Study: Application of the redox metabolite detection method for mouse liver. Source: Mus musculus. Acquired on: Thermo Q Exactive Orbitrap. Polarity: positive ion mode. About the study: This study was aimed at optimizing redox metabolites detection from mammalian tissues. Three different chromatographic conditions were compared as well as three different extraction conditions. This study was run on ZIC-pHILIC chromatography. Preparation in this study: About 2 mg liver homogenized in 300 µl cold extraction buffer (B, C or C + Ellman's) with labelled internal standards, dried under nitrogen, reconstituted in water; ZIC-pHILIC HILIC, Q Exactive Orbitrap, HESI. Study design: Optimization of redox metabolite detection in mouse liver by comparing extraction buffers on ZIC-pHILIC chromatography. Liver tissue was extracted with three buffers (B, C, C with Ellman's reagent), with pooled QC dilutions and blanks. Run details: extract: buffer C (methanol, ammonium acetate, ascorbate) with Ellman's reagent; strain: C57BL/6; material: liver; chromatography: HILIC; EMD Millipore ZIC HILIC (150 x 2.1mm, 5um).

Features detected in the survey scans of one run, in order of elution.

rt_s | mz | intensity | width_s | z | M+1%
88 | 118.069 | 2.8e4 | 23 | - | -
88 | 140.126 | 2.6e4 | 15 | - | -
88 | 252.159 | 2.5e4 | 33 | - | -
88 | 83.086 | 2.4e4 | 20 | - | -
90 | 205.137 | 3.7e4 | 56 | - | -
90 | 151.012 | 2.9e4 | 27 | - | -
90 | 752.513 | 2.8e4 | 18 | - | -
90 | 290.884 | 2.7e4 | 15 | - | -
93 | 159.157 | 3.5e4 | 60 | - | -
93 | 160.181 | 2.8e4 | 15 | - | -
93 | 173.154 | 2.7e4 | 23 | - | -
94 | 890.815 | 4.6e4 | 93 | - | -
94 | 229.086 | 2.6e4 | 42 | - | -
94 | 139.075 | 2.3e4 | 9 | - | -
96 | 127.075 | 3.2e4 | 36 | - | -
96 | 355.284 | 3.2e4 | 54 | - | -
96 | 769.709 | 2.6e4 | 14 | - | -
96 | 337.143 | 2.6e4 | 48 | - | -
96 | 200.201 | 2.2e4 | 29 | - | -
97 | 238.199 | 5.2e4 | 20 | - | -
97 | 196.126 | 2.7e4 | 14 | - | -
97 | 322.910 | 2.6e4 | 27 | - | -
99 | 213.233 | 2.7e4 | 12 | - | -
99 | 362.369 | 2.5e4 | 6 | - | -
100 | 74.099 | 1.7e5 | 11 | - | -
103 | 864.573 | 2.6e5 | 6 | - | -
103 | 74.099 | 1.9e5 | 8 | - | -
103 | 361.273 | 1.5e5 | 7 | - | -
103 | 380.241 | 5.3e4 | 20 | - | -
105 | 601.520 | 2.5e5 | 6 | - | -
105 | 749.532 | 2.1e5 | 7 | - | -
105 | 603.534 | 1.9e5 | 4 | - | -
105 | 638.571 | 1.8e5 | 10 | - | -
105 | 387.289 | 1.3e5 | 6 | - | -
106 | 885.366 | 2.2e5 | 7 | - | -
106 | 608.524 | 1.9e5 | 10 | - | -
106 | 748.525 | 1.3e5 | 10 | - | -
108 | 84.946 | 2.2e5 | 15 | - | -
108 | 788.519 | 2.1e5 | 13 | - | -
108 | 84.945 | 1.7e5 | 13 | - | -
